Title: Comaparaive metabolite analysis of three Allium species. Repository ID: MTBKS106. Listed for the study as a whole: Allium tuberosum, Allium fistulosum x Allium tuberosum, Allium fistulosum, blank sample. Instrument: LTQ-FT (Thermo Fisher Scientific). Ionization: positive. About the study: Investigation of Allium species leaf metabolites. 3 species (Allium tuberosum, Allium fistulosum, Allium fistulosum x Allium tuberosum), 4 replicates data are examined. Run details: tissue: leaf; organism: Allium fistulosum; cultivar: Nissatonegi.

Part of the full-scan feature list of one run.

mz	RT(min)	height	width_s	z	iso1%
610.296	45.37	3.7e4	58	-	-
371.101	45.37	3.1e4	86	-	-
537.158	45.37	2.6e4	138	-	-
686.188	45.37	1.9e4	73	-	-
463.124	45.40	6.3e4	60	-	-
601.417	45.40	4.0e4	10	-	-
599.411	45.40	1.6e4	10	-	-
790.249	45.40	1.3e4	46	-	-
583.416	45.43	5.5e4	12	1	53
389.103	45.43	3.9e4	15	-	-
818.917	45.43	1.8e4	49	-	-
617.421	45.43	1.6e4	19	-	-
618.418	45.43	1.5e4	13	-	-
539.137	45.43	1.3e4	66	-	-
1141.663	45.47	2.3e4	83	-	-
512.274	45.47	1.7e4	66	-	-
380.021	45.47	1.4e4	46	-	-
743.193	45.50	2.1e4	21	-	-
810.874	45.50	2.0e4	25	-	-
465.135	45.50	1.9e4	26	-	-
607.266	45.50	1.2e4	40	-	-
939.291	45.50	1.2e4	15	-	-
308.001	45.56	3.8e4	132	-	-
236.185	45.59	8.6e4	9	-	-
540.605	45.59	2.8e4	67	-	-
266.233	45.59	2.4e4	149	-	-
297.137	45.59	1.7e4	82	-	-
463.114	45.59	1.4e4	36	-	-
519.131	45.59	1.4e4	21	-	-
643.211	45.62	1.9e4	44	-	-
371.102	45.65	3.3e4	48	-	-
811.459	45.65	1.1e4	32	-	-
389.103	45.68	3.6e4	9	-	-
280.249	45.68	2.0e4	19	-	-
778.232	45.68	1.7e4	50	-	-
465.120	45.68	1.5e4	53	-	-
553.360	45.68	1.3e4	60	-	-
702.201	45.68	1.3e4	47	-	-
612.291	45.68	1.2e4	68	-	-
611.181	45.68	1.2e4	9	-	-
469.355	45.71	5.8e4	42	1	37
1123.646	45.71	4.2e4	79	-	-
609.312	45.71	2.2e4	24	-	-
717.231	45.71	1.7e4	30	-	-
394.360	45.71	1.4e4	17	-	-
775.489	45.75	1.7e4	11	-	-
541.275	45.75	1.5e4	11	-	-
959.576	45.78	4.9e4	132	-	-
464.121	45.78	1.9e4	24	-	-
1139.619	45.78	1.3e4	65	-	-
480.152	45.78	1.3e4	73	-	-
1278.714	45.81	3.8e4	116	-	-
1124.649	45.81	3.1e4	60	-	-
938.530	45.81	1.7e4	17	-	-
538.142	45.81	1.6e4	6	-	-
812.425	45.81	1.6e4	11	-	-
568.184	45.81	1.2e4	13	-	-
1139.656	45.84	7.1e4	137	1	79
496.258	45.84	4.1e4	15	-	-
810.383	45.84	2.4e4	22	-	-
718.549	45.84	2.4e4	22	-	-
389.120	45.87	5.2e4	9	-	-
309.998	45.87	4.0e4	48	-	-
954.646	45.87	2.2e4	42	-	-
389.124	45.87	1.2e4	22	-	-
376.032	45.90	8.3e4	20	-	-
613.439	45.90	1.4e4	18	-	-
557.172	45.90	1.2e4	18	-	-
1279.215	45.93	5.4e4	116	-	-
495.760	45.93	5.3e4	20	-	-
1433.352	45.93	2.6e4	38	-	-
975.549	45.93	1.4e4	18	-	-
955.574	45.93	1.4e4	24	-	-
967.054	45.96	2.5e4	31	-	-
964.581	45.96	1.3e4	24	-	-
614.446	45.96	1.1e4	73	-	-
948.577	45.96	1.1e4	16	-	-
954.594	45.99	4.7e4	118	-	-
496.760	45.99	3.2e4	49	-	-
949.080	45.99	2.5e4	31	-	-
315.093	45.99	2.2e4	16	-	-
519.132	45.99	1.3e4	18	-	-
954.673	45.99	1.2e4	36	-	-
463.125	46.02	6.8e4	18	-	-
1008.651	46.02	3.2e4	104	-	-
1280.218	46.02	3.0e4	46	-	-
1021.663	46.02	2.8e4	97	-	-
776.574	46.02	2.4e4	82	-	-
1425.866	46.02	2.2e4	29	-	-
540.940	46.02	2.1e4	27	-	-
937.490	46.02	1.8e4	64	-	-
1123.723	46.02	1.5e4	13	-	-
964.506	46.02	1.5e4	11	2	66
380.042	46.02	1.4e4	46	-	-
488.774	46.05	6.0e4	97	2	31
380.037	46.05	2.6e4	26	-	-
553.361	46.05	1.9e4	22	-	-
956.541	46.05	1.5e4	16	-	-
614.519	46.05	1.2e4	18	-	-
554.169	46.08	2.6e4	25	1	42
938.643	46.08	2.0e4	42	-	-
743.194	46.08	1.4e4	16	-	-
595.157	46.08	1.2e4	11	-	-
954.552	46.08	1.1e4	33	-	-
964.054	46.11	5.9e4	93	-	-
776.512	46.11	4.6e4	47	-	-
614.508	46.11	3.2e4	78	-	-
1141.665	46.11	1.3e4	13	-	-
389.098	46.11	1.2e4	42	-	-
956.566	46.17	7.5e4	95	2	127
249.206	46.17	3.6e4	112	-	-
964.530	46.17	1.7e4	13	-	-
615.502	46.17	1.7e4	36	-	-
377.046	46.17	1.2e4	53	-	-
495.760	46.20	4.8e4	36	2	82
775.468	46.20	3.1e4	69	1	53
937.639	46.20	2.9e4	80	-	-
966.557	46.20	2.4e4	49	-	-
1133.711	46.20	1.4e4	84	-	-
775.420	46.20	1.3e4	15	-	-
674.442	46.23	5.9e4	13	-	-
775.570	46.23	4.6e4	84	-	-
466.128	46.23	2.8e4	58	-	-
496.264	46.23	1.3e4	31	-	-
1316.629	46.23	1.3e4	16	-	-
955.599	46.26	2.9e4	25	-	-
596.477	46.26	2.3e4	75	-	-
1433.854	46.26	2.2e4	35	-	-
611.159	46.26	1.7e4	40	-	-
554.186	46.26	1.6e4	29	-	-
488.766	46.26	1.5e4	24	-	-
938.620	46.29	3.8e4	29	-	-
1262.705	46.29	2.9e4	60	-	-
852.809	46.29	2.1e4	18	-	-
1102.669	46.29	1.9e4	99	-	-
804.542	46.29	1.7e4	13	-	-
810.372	46.29	1.1e4	20	-	-
614.498	46.32	8.1e4	22	-	-
758.531	46.32	2.9e4	67	-	-
853.478	46.32	2.1e4	97	-	-
376.027	46.32	1.4e4	66	-	-
937.666	46.32	1.3e4	44	-	-
378.024	46.32	1.3e4	18	-	-
1119.695	46.35	1.8e4	40	-	-
702.201	46.35	1.3e4	24	-	-
775.589	46.35	1.2e4	46	-	-
968.609	46.38	2.4e4	40	-	-
539.139	46.38	2.0e4	29	-	-
778.233	46.38	1.7e4	29	-	-
1313.632	46.38	1.4e4	33	-	-
595.474	46.41	7.6e4	73	-	-
937.549	46.41	6.4e4	42	-	-
655.515	46.41	6.3e4	78	-	-
926.273	46.41	1.7e4	47	-	-
467.125	46.41	1.3e4	18	-	-
1315.624	46.44	1.2e4	25	-	-
612.158	46.44	1.2e4	15	-	-
378.029	46.47	5.5e4	88	-	-
308.001	46.47	5.1e4	95	-	-
391.114	46.47	2.9e4	92	-	-
335.259	46.47	2.5e4	60	-	-
641.574	46.47	2.5e4	55	-	-
610.213	46.47	1.7e4	33	-	-
612.292	46.47	1.6e4	15	-	-
964.530	46.47	1.5e4	29	2	76
937.617	46.50	7.1e4	87	-	-
613.442	46.50	3.5e4	55	-	-
843.458	46.50	2.3e4	53	-	-
890.240	46.50	2.0e4	11	1	83
1012.312	46.50	1.5e4	20	-	-
968.592	46.50	1.3e4	11	-	-
613.504	46.53	6.6e4	86	-	-
778.549	46.53	4.0e4	73	-	-
1120.737	46.53	3.3e4	66	-	-
957.043	46.53	2.2e4	69	-	-
519.132	46.53	2.0e4	64	-	-
654.524	46.53	1.4e4	15	-	-
955.650	46.53	1.4e4	60	-	-
757.528	46.57	6.4e4	84	-	-
309.998	46.57	3.9e4	16	-	-
1101.666	46.57	2.8e4	69	-	-
853.144	46.60	3.4e4	64	-	-
1118.692	46.60	3.0e4	45	-	-
1099.648	46.60	2.7e4	49	-	-
762.496	46.60	1.4e4	35	-	-
463.126	46.63	8.1e4	38	1	31
537.142	46.63	5.6e4	98	-	-
381.038	46.63	3.8e4	11	-	-
1261.703	46.63	3.7e4	66	-	-
391.105	46.63	1.8e4	16	-	-
595.464	46.63	1.6e4	44	-	-
614.166	46.63	1.6e4	33	-	-
969.612	46.63	1.5e4	29	-	-
938.491	46.63	1.2e4	35	-	-
674.442	46.66	4.6e4	15	-	-
938.554	46.66	3.3e4	40	-	-
970.641	46.66	2.2e4	31	-	-
940.289	46.66	1.9e4	24	-	-
264.091	46.66	1.5e4	22	-	-
667.166	46.66	1.4e4	15	-	-
865.271	46.66	1.4e4	24	-	-
654.499	46.69	2.1e4	16	-	-
583.407	46.69	1.9e4	11	-	-
601.427	46.72	8.2e4	13	1	35
565.406	46.72	5.5e4	9	-	-
464.125	46.72	2.5e4	15	-	-
618.431	46.72	2.4e4	15	-	-
496.262	46.72	1.6e4	42	-	-
470.359	46.72	1.5e4	15	-	-
956.541	46.72	1.4e4	33	-	-
520.145	46.72	1.2e4	64	-	-
464.143	46.72	1.2e4	56	-	-
1134.752	46.75	3.5e4	78	-	-
496.760	46.75	2.6e4	16	-	-
954.575	46.75	2.2e4	27	-	-
1495.665	46.75	2.0e4	15	-	-
775.434	46.75	1.1e4	18	-	-
614.498	46.78	6.5e4	31	-	-
488.266	46.78	2.4e4	31	-	-
1165.343	46.78	2.0e4	25	3	119
392.109	46.78	2.0e4	105	-	-
488.272	46.81	8.6e4	112	-	-
463.125	46.81	7.7e4	20	-	-
1312.632	46.81	2.9e4	16	-	-
1119.696	46.81	1.8e4	42	-	-
391.105	46.81	1.8e4	9	-	-
776.513	46.84	4.4e4	29	-	-
777.562	46.84	2.2e4	56	-	-
776.592	46.84	1.2e4	16	-	-
388.988	46.84	1.1e4	16	-	-
389.120	46.87	4.9e4	9	-	-
889.238	46.87	2.3e4	71	-	-
1132.707	46.87	1.9e4	76	-	-
627.380	46.87	1.5e4	27	-	-
1133.749	46.90	8.0e4	86	-	-
1425.364	46.90	2.7e4	26	-	-
1314.626	46.90	2.1e4	99	-	-
949.080	46.93	2.7e4	11	-	-
954.646	46.93	2.2e4	63	-	-
616.494	46.96	2.2e4	18	-	-
310.311	46.96	1.8e4	31	-	-
967.053	46.96	1.8e4	18	-	-
775.589	46.96	1.1e4	38	-	-
1123.722	46.96	1.1e4	20	-	-
372.102	46.96	1.1e4	45	-	-
480.158	46.99	4.5e4	29	1	31
958.072	46.99	2.7e4	60	-	-
613.414	46.99	1.3e4	9	-	-
968.612	46.99	1.1e4	9	-	-
1007.647	47.02	5.5e4	106	-	-
776.558	47.02	4.1e4	20	-	-
1433.856	47.02	1.4e4	26	-	-
555.168	47.02	1.4e4	64	-	-
463.137	47.05	4.3e4	9	-	-
955.599	47.05	2.7e4	53	-	-
464.125	47.05	2.2e4	20	-	-
975.548	47.05	2.1e4	29	-	-
538.142	47.05	1.9e4	75	-	-
1424.863	47.05	1.6e4	16	-	-
1118.764	47.05	1.0e4	18	-	-
382.030	47.08	3.8e4	66	-	-
960.579	47.08	3.5e4	54	-	-
380.040	47.08	1.8e4	22	-	-
851.255	47.08	1.7e4	31	-	-
315.093	47.08	1.7e4	54	-	-
955.649	47.08	1.5e4	26	-	-
266.233	47.08	1.4e4	18	-	-
1009.654	47.08	1.4e4	11	-	-
702.230	47.08	1.1e4	37	-	-
465.135	47.11	1.6e4	20	-	-
463.113	47.11	1.1e4	41	-	-
489.276	47.14	2.7e4	36	-	-
957.630	47.14	2.0e4	24	-	-
948.578	47.14	1.7e4	24	-	-
381.036	47.17	5.8e4	55	-	-
810.870	47.17	1.6e4	29	-	-
378.028	47.20	4.7e4	13	-	-
309.998	47.20	4.1e4	30	-	-
891.235	47.20	1.5e4	11	-	-
611.181	47.20	1.3e4	11	-	-
568.183	47.20	1.2e4	66	-	-
565.406	47.23	3.5e4	9	-	-
718.549	47.23	2.8e4	28	-	-
540.605	47.23	2.4e4	58	-	-
702.201	47.23	1.9e4	39	-	-
852.810	47.23	1.5e4	9	-	-
1279.716	47.26	4.1e4	50	1	29
537.158	47.26	2.7e4	15	-	-
628.217	47.29	1.3e4	15	-	-
937.527	47.33	1.4e4	17	-	-
378.028	47.36	3.8e4	11	-	-
519.132	47.36	1.9e4	19	-	-
280.248	47.36	1.8e4	17	-	-
719.553	47.36	1.4e4	26	-	-
364.987	47.36	1.4e4	9	-	-
394.353	47.36	1.3e4	15	-	-
611.159	47.39	1.9e4	35	1	57
481.158	47.39	1.5e4	11	-	-
816.212	47.39	1.2e4	15	-	-
389.112	47.42	4.9e4	57	-	-
540.146	47.42	1.6e4	28	-	-
311.995	47.42	1.5e4	35	-	-
469.346	47.42	1.1e4	13	-	-
570.189	47.42	1.1e4	11	-	-
249.206	47.45	2.7e4	44	-	-
999.293	47.45	1.3e4	15	-	-
391.110	47.45	1.3e4	12	-	-
818.416	47.48	1.7e4	39	-	-
614.165	47.48	1.3e4	12	-	-
540.940	47.51	2.4e4	50	-	-
1313.632	47.51	1.4e4	17	-	-
775.492	47.51	1.2e4	10	-	-
629.184	47.51	1.1e4	33	-	-
298.274	47.55	3.1e4	11	-	-
554.186	47.55	2.3e4	33	-	-
482.155	47.55	1.4e4	41	-	-
376.032	47.58	5.2e4	11	-	-
541.283	47.58	3.2e4	28	-	-
371.102	47.58	3.1e4	74	-	-
464.125	47.58	2.7e4	34	-	-
266.233	47.58	1.8e4	11	-	-
345.283	47.58	1.6e4	50	-	-
1271.734	47.58	1.5e4	23	-	-
811.441	47.58	1.5e4	93	-	-
614.498	47.58	1.3e4	18	-	-
280.249	47.64	2.1e4	114	-	-
1123.755	47.64	1.2e4	30	-	-
540.623	47.64	1.0e4	18	-	-
380.020	47.64	1.0e4	14	-	-
480.158	47.67	6.1e4	135	-	-
635.433	47.67	2.9e4	37	-	-
465.135	47.70	2.1e4	21	-	-
687.186	47.70	1.6e4	43	-	-
865.270	47.70	1.4e4	9	-	-
641.573	47.73	1.6e4	35	-	-
445.120	47.73	1.2e4	15	-	-
575.107	47.73	1.0e4	9	-	-
521.137	47.79	2.6e4	44	-	-
644.208	47.79	1.8e4	36	-	-
481.158	47.79	1.8e4	67	-	-
615.406	47.79	1.5e4	14	-	-
599.400	47.79	1.1e4	25	-	-
617.422	47.82	5.0e4	60	1	43
810.956	47.85	1.7e4	27	-	-
557.173	47.85	1.3e4	24	-	-
613.175	47.85	1.3e4	17	-	-
568.183	47.85	1.3e4	10	-	-
702.229	47.87	1.8e4	14	-	-
519.132	47.87	1.6e4	36	-	-
480.151	47.87	1.2e4	31	-	-
762.495	47.87	1.1e4	31	-	-
556.160	47.87	1.1e4	34	-	-
593.149	47.87	1.1e4	62	-	-
463.125	47.90	8.0e4	84	-	-
568.193	47.90	7.2e4	214	-	-
540.948	47.90	7.0e4	145	3	49
1110.630	47.90	2.2e4	29	-	-
600.411	47.90	1.6e4	27	-	-
378.029	47.93	4.5e4	49	-	-
1124.721	47.93	2.0e4	22	-	-
1139.695	47.93	1.5e4	21	-	-
627.380	47.93	1.1e4	31	-	-
1253.541	47.93	1.1e4	8	-	-
540.605	47.96	2.5e4	78	3	80
553.360	47.96	1.9e4	68	-	-
968.635	47.96	1.6e4	8	-	-
601.417	47.99	8.1e4	47	1	45
378.022	47.99	1.7e4	14	-	-
602.450	47.99	1.0e4	17	-	-
583.416	48.01	3.5e4	15	1	45
465.121	48.01	1.5e4	35	-	-
600.420	48.04	4.0e4	63	-	-
702.202	48.04	2.3e4	50	-	-
1111.130	48.04	2.3e4	43	2	76
464.125	48.04	2.3e4	31	-	-
404.353	48.04	2.1e4	14	-	-
602.440	48.04	1.5e4	19	-	-
1000.291	48.04	1.4e4	26	-	-
810.938	48.07	2.9e4	84	-	-
810.884	48.07	2.1e4	50	-	-
609.313	48.07	1.8e4	81	-	-
570.190	48.07	1.4e4	22	-	-
371.102	48.10	3.3e4	40	-	-
541.275	48.13	1.1e4	24	-	-
380.038	48.16	2.1e4	9	-	-
266.233	48.16	1.8e4	43	-	-
311.995	48.16	1.7e4	10	-	-
371.156	48.16	1.6e4	25	-	-
308.001	48.19	4.4e4	102	-	-
553.262	48.19	1.7e4	23	-	-
271.556	48.19	1.4e4	16	-	-
556.166	48.19	1.3e4	47	-	-
237.187	48.19	1.3e4	10	-	-
327.272	48.19	1.2e4	67	-	-
376.022	48.22	1.3e4	22	-	-
555.167	48.25	1.7e4	64	-	-
613.167	48.27	4.5e4	309	-	-
554.186	48.27	2.1e4	35	-	-
941.288	48.27	1.3e4	23	-	-
482.155	48.27	1.1e4	28	-	-
